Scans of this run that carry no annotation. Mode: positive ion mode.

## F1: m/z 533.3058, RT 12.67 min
255.1090 = 7 / 403.2827 = 14 / 419.3556 = 8 /
433.3425 = 7 / 445.2657 = 13 / 457.2058 = 8 /
471.3986 = 7 / 473.3208 = 33 / 475.1379 = 25 /
489.3281 = 7 / 497.3763 = 24 / 498.3115 = 11 /
514.2737 = 9 / 515.4261 = 100 / 516.3671 = 33 /
521.7849 = 7 / 524.7401 = 55 / 525.3949 = 7

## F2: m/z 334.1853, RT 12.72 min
99.0835 = 23 / 101.0462 = 24 / 109.1084 = 9 /
111.0851 = 14 / 113.0875 = 16 / 115.1257 = 21 /
141.1353 = 10 / 148.9766 = 13 / 157.1027 = 18 /
167.1933 = 10 / 169.1117 = 20 / 171.1262 = 16 /
204.1848 = 10 / 215.1743 = 15 / 257.2412 = 12 /
274.3119 = 11 / 316.2668 = 69 / 317.1696 = 100

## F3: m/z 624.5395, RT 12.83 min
133.1064 = 7 / 177.0777 = 5 / 221.1938 = 6 /
273.2433 = 11 / 327.2155 = 50 / 379.1992 = 4 /
466.3994 = 5 / 467.3988 = 100 / 494.3431 = 7 /
495.2761 = 5 / 536.4813 = 4 / 537.3663 = 5 /
564.4008 = 5 / 565.3982 = 6 / 566.5837 = 8 /
589.4891 = 5 / 606.4312 = 16 / 607.4815 = 46

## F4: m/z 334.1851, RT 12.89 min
97.1318 = 37 / 101.1199 = 24 / 109.0956 = 14 /
111.0644 = 21 / 113.0803 = 25 / 115.1579 = 14 /
123.0644 = 9 / 131.1354 = 11 / 141.1205 = 10 /
149.1158 = 10 / 157.1488 = 21 / 167.1986 = 12 /
169.1537 = 21 / 171.0657 = 30 / 271.0841 = 10 /
299.1858 = 24 / 316.2392 = 47 / 317.0923 = 100

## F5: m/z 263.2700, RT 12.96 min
123.1184 = 1 / 132.0846 = 100 / 189.2079 = 1 /
203.1118 = 2 / 205.2168 = 2 / 217.1583 = 3 /
221.2008 = 2 / 227.2264 = 2 / 245.1470 = 22 /
246.1564 = 2

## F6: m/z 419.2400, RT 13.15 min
71.0942 = 11 / 85.0826 = 21 / 127.0716 = 86 /
141.1573 = 10 / 149.0532 = 7 / 261.0778 = 6 /
275.1028 = 100 / 279.1920 = 7 / 289.1918 = 9 /
293.1931 = 42 / 331.3176 = 7 / 359.3020 = 11 /
361.2902 = 8 / 363.2603 = 13 / 373.3090 = 8 /
383.2217 = 7 / 401.3745 = 66 / 402.3073 = 18

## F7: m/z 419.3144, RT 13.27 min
71.0679 = 12 / 85.1134 = 21 / 113.0884 = 6 /
123.1164 = 4 / 127.1255 = 76 / 149.0180 = 5 /
261.1213 = 7 / 275.1060 = 100 / 279.2104 = 5 /
289.0212 = 8 / 293.1885 = 30 / 359.2381 = 10 /
363.2564 = 9 / 373.3573 = 4 / 383.2858 = 5 /
401.3053 = 48 / 402.2297 = 13 / 419.3111 = 84

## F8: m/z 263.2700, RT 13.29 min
123.1470 = 1 / 132.1153 = 100 / 137.0442 = 1 /
146.1331 = 2 / 151.1733 = 1 / 165.1944 = 1 /
189.1920 = 1 / 203.0731 = 2 / 205.0434 = 2 /
217.1788 = 2 / 221.1173 = 2 / 227.2020 = 1 /
245.2026 = 22 / 246.1898 = 1

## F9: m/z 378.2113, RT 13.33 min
84.9182 = 15 / 97.1023 = 55 / 99.0249 = 70 /
101.1203 = 40 / 109.0544 = 25 / 111.1418 = 24 /
113.0394 = 45 / 115.0674 = 73 / 123.0679 = 38 /
141.1273 = 29 / 142.1136 = 14 / 157.0981 = 44 /
248.1770 = 29 / 318.2916 = 29 / 343.1922 = 23 /
360.2084 = 100 / 361.1344 = 96 / 369.8087 = 15

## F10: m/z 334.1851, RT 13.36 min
97.0770 = 32 / 99.1101 = 15 / 101.1338 = 34 /
109.0405 = 16 / 113.1360 = 22 / 115.1283 = 31 /
149.1125 = 13 / 157.1140 = 14 / 167.1583 = 20 /
169.1630 = 20 / 171.1089 = 30 / 204.0601 = 12 /
215.1584 = 15 / 257.2454 = 12 / 274.2071 = 11 /
299.2247 = 14 / 316.2299 = 74 / 317.1384 = 100

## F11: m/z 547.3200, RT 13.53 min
229.2508 = 7 / 405.3779 = 7 / 417.3184 = 27 /
435.2854 = 7 / 459.2676 = 21 / 470.3295 = 7 /
471.4644 = 9 / 473.3695 = 7 / 485.3929 = 8 /
487.3204 = 24 / 489.4110 = 20 / 503.2328 = 10 /
511.4164 = 15 / 512.3434 = 13 / 528.5845 = 42 /
529.4908 = 100 / 530.3657 = 70 / 538.7322 = 11

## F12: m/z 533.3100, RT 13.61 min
123.0802 = 7 / 317.3117 = 7 / 343.1536 = 6 /
345.2756 = 6 / 347.3789 = 6 / 403.1843 = 18 /
445.2268 = 15 / 457.3665 = 7 / 459.2219 = 9 /
473.2189 = 25 / 475.3090 = 21 / 487.4652 = 11 /
489.2776 = 6 / 498.4285 = 10 / 514.5638 = 12 /
515.4061 = 100 / 516.3471 = 28 / 524.9684 = 49

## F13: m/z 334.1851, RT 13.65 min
97.0462 = 35 / 109.0829 = 10 / 113.0537 = 21 /
115.1053 = 19 / 139.0879 = 7 / 149.1411 = 13 /
157.1315 = 13 / 167.2035 = 10 / 169.0032 = 18 /
171.2223 = 24 / 204.1365 = 8 / 215.0642 = 16 /
274.2155 = 9 / 298.2565 = 13 / 299.1569 = 11 /
306.2675 = 8 / 316.2437 = 63 / 317.1622 = 100

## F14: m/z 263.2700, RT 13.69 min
123.1282 = 1 / 132.1337 = 100 / 146.1740 = 2 /
151.1591 = 1 / 203.1464 = 2 / 205.1230 = 2 /
217.2383 = 2 / 221.1259 = 1 / 227.2074 = 1 /
245.1759 = 19 / 246.1844 = 1

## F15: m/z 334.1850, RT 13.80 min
99.0310 = 21 / 109.0375 = 10 / 111.0539 = 15 /
113.1120 = 22 / 115.0974 = 22 / 141.1864 = 8 /
149.1037 = 19 / 157.0679 = 20 / 167.0773 = 17 /
169.0650 = 39 / 171.0780 = 23 / 215.1849 = 15 /
257.3144 = 8 / 274.2095 = 18 / 288.2853 = 12 /
299.1673 = 16 / 316.2476 = 55 / 317.1093 = 100

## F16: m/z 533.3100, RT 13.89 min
285.1855 = 6 / 345.1226 = 9 / 403.1203 = 17 /
421.4044 = 6 / 445.3839 = 11 / 457.3125 = 8 /
459.2573 = 8 / 473.2985 = 31 / 475.2427 = 16 /
487.4951 = 8 / 489.3229 = 8 / 497.4570 = 19 /
498.2633 = 11 / 514.6768 = 11 / 515.3843 = 100 /
516.4133 = 33 / 524.7886 = 69 / 525.4416 = 14

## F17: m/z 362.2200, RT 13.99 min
95.1255 = 4 / 99.0948 = 17 / 101.0711 = 14 /
113.0411 = 24 / 115.1491 = 12 / 123.1419 = 8 /
141.1339 = 4 / 157.1764 = 9 / 215.2325 = 9 /
232.1876 = 8 / 243.0312 = 6 / 285.2220 = 4 /
295.3109 = 5 / 302.2137 = 9 / 327.2320 = 7 /
343.3186 = 9 / 344.2430 = 39 / 345.1984 = 100

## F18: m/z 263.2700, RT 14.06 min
123.1584 = 1 / 132.0869 = 100 / 146.1421 = 2 /
167.2146 = 1 / 175.2206 = 1 / 203.0854 = 2 /
205.1167 = 3 / 217.1505 = 2 / 221.1065 = 2 /
227.1771 = 2 / 235.0883 = 2 / 245.1597 = 20 /
246.1627 = 1

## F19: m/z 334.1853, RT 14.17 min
97.0713 = 39 / 99.1233 = 25 / 101.1285 = 20 /
109.0816 = 15 / 111.1076 = 11 / 113.0695 = 29 /
115.1470 = 27 / 131.0730 = 13 / 143.1238 = 10 /
149.1052 = 12 / 157.1498 = 21 / 169.2091 = 28 /
171.1391 = 36 / 215.1920 = 12 / 274.2388 = 24 /
299.2026 = 15 / 316.2026 = 77 / 317.1831 = 100

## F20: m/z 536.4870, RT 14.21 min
97.0643 = 1 / 99.0436 = 1 / 99.1165 = 1 /
117.0907 = 1 / 133.0857 = 99 / 141.1635 = 2 /
151.0962 = 12 / 177.1117 = 21 / 195.1222 = 11 /
221.1384 = 2 / 239.1484 = 100 / 281.0509 = 2 /
299.0603 = 2 / 379.3036 = 5

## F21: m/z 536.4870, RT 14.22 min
133.0406 = 4 / 141.1535 = 1 / 177.1618 = 2 /
195.1539 = 1 / 221.1626 = 2 / 229.1978 = 1 /
239.1333 = 43 / 273.2656 = 4 / 379.2654 = 100 /
379.9114 = 3 / 476.1920 = 1 / 501.3881 = 1 /
503.1594 = 2 / 518.5295 = 9 / 519.4296 = 43 /
520.0839 = 2 / 527.7047 = 1

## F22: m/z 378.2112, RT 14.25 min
97.0594 = 22 / 99.0433 = 43 / 111.1435 = 18 /
114.0741 = 18 / 115.1027 = 44 / 123.1437 = 13 /
139.1298 = 9 / 141.0938 = 22 / 157.0746 = 36 /
159.1372 = 9 / 248.2006 = 31 / 290.3479 = 10 /
318.1847 = 18 / 320.1972 = 11 / 342.3685 = 15 /
343.3105 = 13 / 360.2584 = 100 / 361.2673 = 66

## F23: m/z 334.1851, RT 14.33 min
97.0656 = 24 / 99.0976 = 21 / 109.0767 = 22 /
113.1108 = 21 / 115.0453 = 23 / 123.1607 = 14 /
141.1546 = 12 / 149.1010 = 17 / 156.8878 = 13 /
167.0821 = 16 / 169.1611 = 29 / 171.0824 = 24 /
215.1064 = 23 / 274.1898 = 11 / 288.2878 = 10 /
299.1356 = 25 / 316.1711 = 76 / 317.1491 = 100

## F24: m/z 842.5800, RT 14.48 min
269.2491 = 64 / 451.3907 = 38 / 538.9214 = 54 /
551.0223 = 40 / 570.2790 = 45 / 595.3915 = 49 /
652.4295 = 35 / 696.6346 = 45 / 722.7128 = 57 /
738.5489 = 39 / 761.5526 = 59 / 781.9822 = 46 /
782.9269 = 48 / 783.6029 = 45 / 812.6884 = 54 /
824.9171 = 100 / 825.6807 = 39 / 834.1245 = 84

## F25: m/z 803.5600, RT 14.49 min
203.1363 = 5 / 204.0823 = 5 / 219.1486 = 100 /
220.1378 = 77 / 221.1367 = 19 / 505.2521 = 2 /
561.2530 = 3 / 562.3201 = 3 / 618.4476 = 2 /
673.3317 = 3 / 674.4828 = 2 / 729.5824 = 6 /
730.4681 = 12 / 743.4661 = 2 / 783.9932 = 1 /
784.9498 = 8 / 785.7866 = 22 / 786.5312 = 60

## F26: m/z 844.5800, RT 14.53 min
341.2078 = 26 / 483.3452 = 28 / 502.5854 = 24 /
556.4744 = 29 / 642.5556 = 23 / 654.5593 = 23 /
714.5817 = 62 / 724.6258 = 65 / 738.2138 = 26 /
759.3671 = 25 / 770.5091 = 27 / 784.4479 = 60 /
785.5206 = 53 / 800.4116 = 32 / 809.5071 = 37 /
826.2906 = 100 / 827.3836 = 51 / 835.1757 = 25

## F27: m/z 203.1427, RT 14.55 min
83.0937 = 1 / 83.9649 = 1 / 101.0767 = 1 /
107.1369 = 2 / 119.0797 = 2 / 121.0875 = 4 /
133.1223 = 4 / 143.0237 = 25 / 145.0105 = 3 /
147.1781 = 3 / 157.1634 = 4 / 161.1574 = 21 /
162.0550 = 4 / 167.1416 = 2 / 175.1067 = 14 /
185.1554 = 15 / 188.2118 = 2 / 203.1442 = 100

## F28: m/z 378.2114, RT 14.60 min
95.0583 = 12 / 97.0461 = 32 / 99.0398 = 48 /
101.0555 = 29 / 111.1079 = 20 / 113.0824 = 28 /
115.0225 = 36 / 123.1036 = 26 / 125.1520 = 12 /
141.1177 = 29 / 142.1660 = 13 / 157.0998 = 42 /
247.9688 = 41 / 318.2287 = 23 / 332.2355 = 14 /
343.1255 = 21 / 360.2325 = 100 / 361.2228 = 62

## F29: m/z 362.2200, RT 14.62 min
99.0319 = 21 / 101.1327 = 7 / 111.1033 = 9 /
113.1338 = 14 / 115.1216 = 8 / 123.0988 = 8 /
141.1795 = 5 / 156.9943 = 20 / 180.9401 = 10 /
215.0601 = 5 / 232.1281 = 5 / 295.1517 = 5 /
302.1823 = 11 / 320.3128 = 4 / 327.0660 = 15 /
343.3818 = 6 / 344.3062 = 33 / 345.1650 = 100

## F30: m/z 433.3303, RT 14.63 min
85.0966 = 52 / 127.1128 = 75 / 141.0807 = 96 /
149.0548 = 13 / 166.8572 = 5 / 275.0618 = 100 /
289.0545 = 97 / 293.2212 = 25 / 307.1503 = 31 /
319.1577 = 5 / 321.0827 = 5 / 345.0936 = 6 /
373.1563 = 14 / 397.1584 = 5 / 398.2164 = 6 /
414.3752 = 4 / 415.3328 = 43 / 416.3030 = 31

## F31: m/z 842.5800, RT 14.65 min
243.8356 = 20 / 568.4462 = 21 / 598.4882 = 24 /
624.5201 = 27 / 638.9763 = 20 / 712.5726 = 36 /
728.8184 = 21 / 742.5543 = 20 / 743.7827 = 21 /
754.6447 = 66 / 782.5408 = 24 / 784.5776 = 22 /
791.0776 = 28 / 797.8965 = 26 / 806.5912 = 26 /
824.4484 = 82 / 825.5275 = 100 / 831.6041 = 25

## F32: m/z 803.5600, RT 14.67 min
184.1070 = 4 / 203.1352 = 6 / 204.1521 = 3 /
219.1629 = 100 / 220.1802 = 74 / 221.1486 = 18 /
413.3029 = 2 / 561.3715 = 4 / 562.2477 = 3 /
673.4172 = 4 / 674.4611 = 3 / 729.5533 = 6 /
730.5162 = 14 / 743.5719 = 3 / 784.1375 = 4 /
785.4573 = 21 / 786.5270 = 72 / 803.5706 = 9

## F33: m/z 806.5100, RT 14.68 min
241.1781 = 2 / 370.1165 = 11 / 371.1894 = 1 /
588.3199 = 25 / 589.4021 = 4 / 788.6446 = 1 /
806.5161 = 100

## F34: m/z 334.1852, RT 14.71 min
99.1209 = 29 / 101.0785 = 28 / 109.1143 = 15 /
111.0601 = 13 / 113.0671 = 25 / 115.0395 = 25 /
123.1310 = 26 / 149.1152 = 16 / 157.1947 = 26 /
167.1633 = 13 / 169.1350 = 31 / 171.1043 = 49 /
215.1342 = 19 / 274.2258 = 17 / 288.1837 = 11 /
299.1223 = 19 / 316.2480 = 97 / 317.1481 = 100

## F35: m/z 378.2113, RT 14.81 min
95.1262 = 21 / 97.0869 = 50 / 101.0466 = 24 /
111.1380 = 22 / 113.0623 = 42 / 115.0535 = 60 /
123.0588 = 29 / 137.0374 = 12 / 139.1015 = 22 /
141.0524 = 38 / 157.0549 = 37 / 248.1841 = 27 /
318.1421 = 31 / 332.3145 = 15 / 343.2369 = 29 /
359.1239 = 14 / 360.2565 = 100 / 361.1382 = 89

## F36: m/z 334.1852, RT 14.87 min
97.0865 = 37 / 99.1259 = 25 / 101.0625 = 34 /
111.1474 = 15 / 113.0335 = 20 / 115.1238 = 22 /
123.1249 = 26 / 149.0426 = 28 / 157.1506 = 19 /
167.0067 = 20 / 169.0748 = 20 / 171.2121 = 27 /
187.1295 = 15 / 257.1259 = 12 / 274.2703 = 17 /
299.1712 = 22 / 316.2126 = 67 / 317.2743 = 100

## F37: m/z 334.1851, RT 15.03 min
109.1213 = 28 / 111.1153 = 12 / 113.1082 = 34 /
115.1272 = 33 / 123.1458 = 12 / 139.1541 = 9 /
149.1772 = 30 / 157.1571 = 27 / 169.1492 = 32 /
171.1785 = 21 / 204.1293 = 9 / 215.1565 = 40 /
257.2594 = 15 / 274.0653 = 16 / 292.2167 = 12 /
299.1282 = 40 / 316.2813 = 97 / 317.2335 = 100

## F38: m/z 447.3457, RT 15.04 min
85.0971 = 43 / 86.0894 = 13 / 99.1107 = 30 /
115.0450 = 8 / 141.1085 = 100 / 142.1372 = 49 /
166.9979 = 8 / 169.1868 = 9 / 289.0804 = 54 /
290.1474 = 72 / 307.1855 = 44 / 308.1405 = 80 /
318.1361 = 15 / 413.2770 = 17 / 429.4854 = 7 /
430.4846 = 28 / 431.2324 = 38 / 447.3412 = 60

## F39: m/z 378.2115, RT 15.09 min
97.1158 = 21 / 99.0383 = 54 / 101.1382 = 31 /
111.0245 = 29 / 113.1105 = 58 / 115.1062 = 36 /
123.1257 = 29 / 137.1515 = 15 / 141.0577 = 24 /
157.0779 = 35 / 178.9959 = 14 / 248.1798 = 27 /
290.3396 = 21 / 318.2899 = 20 / 343.2420 = 24 /
359.4197 = 28 / 360.2504 = 100 / 361.2009 = 96

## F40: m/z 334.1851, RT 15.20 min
97.1352 = 33 / 99.0725 = 31 / 109.0588 = 17 /
111.0020 = 16 / 113.1206 = 22 / 115.1204 = 18 /
123.0638 = 13 / 149.1181 = 17 / 157.1054 = 22 /
167.1230 = 13 / 169.0947 = 25 / 171.1283 = 26 /
215.2149 = 25 / 274.2172 = 16 / 298.1864 = 15 /
299.1939 = 24 / 316.2228 = 75 / 317.2336 = 100

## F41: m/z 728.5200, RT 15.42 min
184.0712 = 100 / 425.0960 = 1 / 500.3658 = 1 /
598.4263 = 2 / 668.5153 = 2 / 669.6153 = 1 /
693.4653 = 3 / 710.6918 = 5 / 711.7098 = 6

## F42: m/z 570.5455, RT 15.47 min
135.0823 = 6 / 137.1185 = 6 / 149.1353 = 5 /
225.2017 = 47 / 254.2816 = 18 / 272.3115 = 100 /
328.3553 = 16 / 496.5373 = 14 / 552.4361 = 9 /
553.4125 = 35

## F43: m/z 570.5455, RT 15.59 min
135.0237 = 9 / 149.1688 = 5 / 225.2070 = 48 /
254.3193 = 20 / 271.3289 = 6 / 272.2985 = 100 /
328.3395 = 17 / 514.6794 = 5 / 553.4518 = 16

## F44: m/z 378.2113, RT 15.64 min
95.0539 = 18 / 97.0423 = 42 / 99.0960 = 36 /
101.0712 = 23 / 111.1471 = 14 / 113.0843 = 24 /
115.0411 = 32 / 123.1262 = 33 / 141.0894 = 29 /
157.0210 = 40 / 247.1293 = 11 / 248.1287 = 24 /
290.3216 = 10 / 318.2396 = 17 / 343.2630 = 28 /
360.2928 = 100 / 361.3265 = 65 / 369.3830 = 33

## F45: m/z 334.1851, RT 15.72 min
97.0838 = 28 / 99.1260 = 19 / 101.0753 = 34 /
109.0657 = 20 / 113.0537 = 20 / 115.1265 = 20 /
123.0563 = 9 / 141.1003 = 9 / 149.0551 = 19 /
157.1967 = 20 / 167.1378 = 15 / 169.1554 = 18 /
171.1519 = 21 / 215.2373 = 14 / 298.1227 = 9 /
299.2162 = 17 / 316.2512 = 51 / 317.2581 = 100

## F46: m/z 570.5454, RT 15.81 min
123.1421 = 5 / 135.1445 = 8 / 149.1593 = 5 /
225.2510 = 41 / 254.2850 = 19 / 271.3226 = 6 /
272.3243 = 100 / 328.3680 = 16 / 496.5531 = 13 /
514.4061 = 20 / 553.5038 = 11

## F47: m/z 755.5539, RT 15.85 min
95.0852 = 2 / 109.1007 = 2 / 121.1010 = 1 /
124.9998 = 3 / 135.1169 = 1 / 184.0731 = 100 /
185.0768 = 12 / 225.2210 = 3 / 254.2854 = 1 /
272.2961 = 3 / 299.2574 = 3 / 346.3327 = 3 /
359.3280 = 2 / 570.5460 = 56

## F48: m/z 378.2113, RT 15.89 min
97.0468 = 33 / 99.0329 = 51 / 101.0089 = 29 /
111.1197 = 28 / 113.0276 = 36 / 115.1101 = 32 /
123.0925 = 31 / 139.1430 = 13 / 141.0935 = 18 /
142.1834 = 12 / 157.0520 = 28 / 248.2124 = 33 /
316.2634 = 11 / 318.2024 = 25 / 320.2335 = 12 /
343.1906 = 23 / 360.2979 = 100 / 361.2382 = 77

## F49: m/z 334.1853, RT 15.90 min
99.1317 = 15 / 101.1188 = 22 / 109.1391 = 13 /
113.0751 = 13 / 115.0271 = 13 / 141.1544 = 12 /
149.1192 = 14 / 157.0415 = 14 / 167.1340 = 18 /
169.0731 = 15 / 171.1816 = 34 / 204.1386 = 12 /
215.1530 = 23 / 274.1427 = 20 / 298.3257 = 12 /
299.2053 = 12 / 316.2602 = 61 / 317.1917 = 100

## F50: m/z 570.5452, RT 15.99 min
135.1519 = 8 / 149.1178 = 5 / 225.2200 = 41 /
254.3083 = 14 / 272.3019 = 100 / 328.3682 = 20 /
496.5437 = 15 / 514.3426 = 5

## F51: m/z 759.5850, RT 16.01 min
149.0455 = 7 / 180.0322 = 6 / 184.0730 = 100 /
185.0772 = 9 / 221.0830 = 9 / 224.9526 = 6 /
369.2235 = 6 / 385.1388 = 6 / 474.4614 = 7 /
504.5151 = 6 / 524.3056 = 12 / 583.7201 = 6 /
596.7413 = 5 / 629.6674 = 5 / 640.4354 = 10 /
654.4147 = 9 / 700.4708 = 16

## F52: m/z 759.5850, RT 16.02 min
183.9657 = 37 / 281.0852 = 31 / 282.1053 = 16 /
430.1132 = 17 / 489.4847 = 16 / 502.3891 = 29 /
503.2375 = 22 / 504.1056 = 23 / 524.3314 = 23 /
618.7626 = 27 / 619.6125 = 41 / 629.3800 = 37 /
699.5311 = 43 / 700.5282 = 100 / 701.6046 = 44 /
729.9250 = 39 / 741.4937 = 56 / 742.5536 = 43

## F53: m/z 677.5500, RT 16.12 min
124.9999 = 2 / 184.0730 = 100 / 185.0767 = 29 /
186.0774 = 14

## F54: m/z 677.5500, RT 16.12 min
184.0486 = 100 / 185.0546 = 30 / 186.0790 = 11 /
658.6552 = 2 / 659.5825 = 12

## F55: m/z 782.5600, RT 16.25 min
184.0507 = 100 / 185.0487 = 21 / 186.0337 = 5 /
519.4530 = 1 / 697.6731 = 3 / 723.6486 = 1 /
764.6470 = 1

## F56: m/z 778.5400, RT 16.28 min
184.0565 = 100 / 207.9304 = 7 / 504.3939 = 2 /
550.3699 = 2 / 571.6205 = 4 / 593.6646 = 4 /
598.7367 = 3 / 679.7046 = 2 / 680.6982 = 3 /
690.3314 = 3 / 691.7225 = 4 / 717.5847 = 3 /
718.5782 = 14 / 719.5509 = 10 / 720.5374 = 3 /
742.6093 = 2 / 760.4169 = 11 / 761.4725 = 5

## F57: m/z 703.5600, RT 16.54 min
184.0480 = 100 / 185.0451 = 27 / 186.0100 = 11 /
573.3521 = 1 / 645.4099 = 1 / 671.5475 = 1 /
684.5862 = 6 / 685.6227 = 16 / 686.5919 = 2

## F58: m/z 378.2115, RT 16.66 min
95.0307 = 22 / 97.0685 = 40 / 99.0994 = 68 /
101.1271 = 29 / 109.1390 = 17 / 111.1074 = 25 /
113.1094 = 25 / 115.0625 = 43 / 123.1382 = 40 /
141.1254 = 32 / 155.1905 = 13 / 157.0681 = 62 /
248.1266 = 32 / 318.1388 = 34 / 332.2528 = 13 /
343.1671 = 31 / 360.2610 = 87 / 361.2329 = 100

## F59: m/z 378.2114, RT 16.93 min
97.0878 = 37 / 99.0479 = 78 / 101.0753 = 35 /
113.0408 = 36 / 115.1126 = 45 / 123.1318 = 35 /
125.1235 = 16 / 141.1308 = 20 / 142.1182 = 12 /
157.0384 = 46 / 231.1099 = 15 / 248.2454 = 41 /
250.2143 = 11 / 318.2985 = 23 / 343.2317 = 21 /
359.4057 = 12 / 360.2765 = 100 / 361.2145 = 92

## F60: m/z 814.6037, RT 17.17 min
103.0650 = 1 / 109.9639 = 1 / 146.9816 = 32 /
184.0730 = 31 / 341.3036 = 7 / 342.3070 = 7 /
343.3082 = 4 / 343.7643 = 1 / 384.0018 = 2 /
392.7668 = 2 / 457.3008 = 2 / 513.2369 = 4 /
578.1703 = 2 / 609.4866 = 21 / 629.5417 = 14 /
631.4678 = 100 / 670.4235 = 2 / 755.4611 = 14

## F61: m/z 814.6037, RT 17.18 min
184.0017 = 1 / 504.4659 = 1 / 627.5902 = 9 /
628.6081 = 14 / 629.5719 = 64 / 631.4688 = 10 /
753.6440 = 2 / 755.4388 = 100 / 756.5609 = 100 /
770.9667 = 1 / 795.6924 = 1 / 796.6296 = 1 /
797.6115 = 2

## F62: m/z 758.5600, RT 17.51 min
184.0751 = 100 / 185.0471 = 24 / 186.0744 = 7 /
698.5818 = 1 / 699.5505 = 3

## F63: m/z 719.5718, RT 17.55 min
184.0450 = 100 / 185.0100 = 1 / 595.5368 = 21 /
701.6160 = 17

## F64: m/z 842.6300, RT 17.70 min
464.4117 = 2 / 502.4260 = 6 / 600.3512 = 4 /
657.6185 = 2 / 659.6812 = 2 / 756.7034 = 2 /
771.6748 = 2 / 782.6403 = 4 / 783.5745 = 9 /
784.6717 = 27 / 804.6345 = 100 / 805.6670 = 24 /
806.5128 = 3 / 807.5435 = 1 / 813.5135 = 1 /
823.4340 = 1 / 824.7838 = 4 / 825.6802 = 2

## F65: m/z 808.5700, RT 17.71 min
184.0191 = 100 / 185.0419 = 17 / 186.0756 = 2 /
622.6179 = 2 / 623.5842 = 2 / 624.5662 = 6 /
747.5900 = 13 / 748.5259 = 59 / 749.5010 = 15

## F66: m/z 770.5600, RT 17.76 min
184.0522 = 100 / 185.0642 = 23 / 186.0678 = 5 /
645.5895 = 4 / 646.6570 = 7

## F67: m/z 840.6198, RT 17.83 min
478.4626 = 5 / 502.4003 = 15 / 540.3203 = 5 /
580.4880 = 5 / 653.8733 = 8 / 654.7407 = 20 /
655.7540 = 58 / 657.6766 = 9 / 699.8024 = 10 /
710.4829 = 5 / 764.8827 = 7 / 780.6513 = 18 /
781.7264 = 100 / 782.6901 = 54 / 805.7265 = 5 /
808.7516 = 5 / 822.7642 = 40 / 823.6951 = 14

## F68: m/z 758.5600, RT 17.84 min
184.0528 = 100 / 185.0504 = 22 / 186.0496 = 6 /
634.6208 = 3

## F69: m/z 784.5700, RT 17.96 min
184.0608 = 100 / 185.0501 = 18 / 186.0641 = 3 /
723.6528 = 2 / 724.5533 = 15 / 725.5370 = 12

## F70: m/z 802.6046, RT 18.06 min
104.1068 = 2 / 124.9994 = 4 / 146.9814 = 9 /
184.0729 = 100 / 185.0766 = 11 / 444.2179 = 16 /
445.2218 = 3 / 502.3351 = 1 / 503.2912 = 3 /
597.4837 = 4 / 618.5206 = 5 / 619.4658 = 22 /
638.4210 = 1 / 652.4388 = 3 / 682.4470 = 5 /
683.4489 = 3 / 720.4523 = 6 / 743.4518 = 3

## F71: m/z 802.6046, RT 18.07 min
184.0630 = 21 / 185.0941 = 3 / 503.2888 = 4 /
603.6064 = 3 / 617.7391 = 7 / 619.5683 = 13 /
661.5887 = 5 / 672.2541 = 3 / 714.5470 = 5 /
720.5407 = 11 / 742.6268 = 17 / 743.5801 = 100 /
744.6176 = 57 / 759.4478 = 16 / 767.6871 = 7 /
783.8056 = 3 / 784.7549 = 12 / 785.6644 = 8

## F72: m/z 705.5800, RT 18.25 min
184.0720 = 100 / 185.0674 = 29 / 186.0523 = 9 /
686.6513 = 5 / 687.6448 = 11

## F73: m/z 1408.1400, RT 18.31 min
367.1112 = 1 / 685.6038 = 2 / 686.6068 = 3 /
703.6972 = 95 / 704.5902 = 100 / 705.5161 = 23 /
706.5020 = 1 / 717.6366 = 4 / 718.6338 = 4 /
807.7771 = 2 / 886.7422 = 58 / 887.6691 = 86 /
888.5923 = 22 / 889.5603 = 1

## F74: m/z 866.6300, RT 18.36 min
347.2207 = 1 / 464.1695 = 1 / 521.4822 = 1 /
522.4662 = 1 / 541.9048 = 2 / 624.2040 = 1 /
722.6779 = 1 / 725.6602 = 1 / 806.7304 = 4 /
807.6254 = 10 / 808.6639 = 100 / 828.6434 = 5 /
829.5408 = 2 / 831.6133 = 2 / 834.8290 = 1 /
848.7441 = 10 / 849.7272 = 2 / 857.8635 = 1

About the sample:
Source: Homo sapiens
MS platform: LTQ Velos ETD
Study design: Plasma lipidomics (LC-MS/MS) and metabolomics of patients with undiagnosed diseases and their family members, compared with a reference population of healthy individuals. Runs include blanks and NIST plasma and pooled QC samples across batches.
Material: blood plasma
Method: LC-MS/MS lipidomics, positive mode
Title: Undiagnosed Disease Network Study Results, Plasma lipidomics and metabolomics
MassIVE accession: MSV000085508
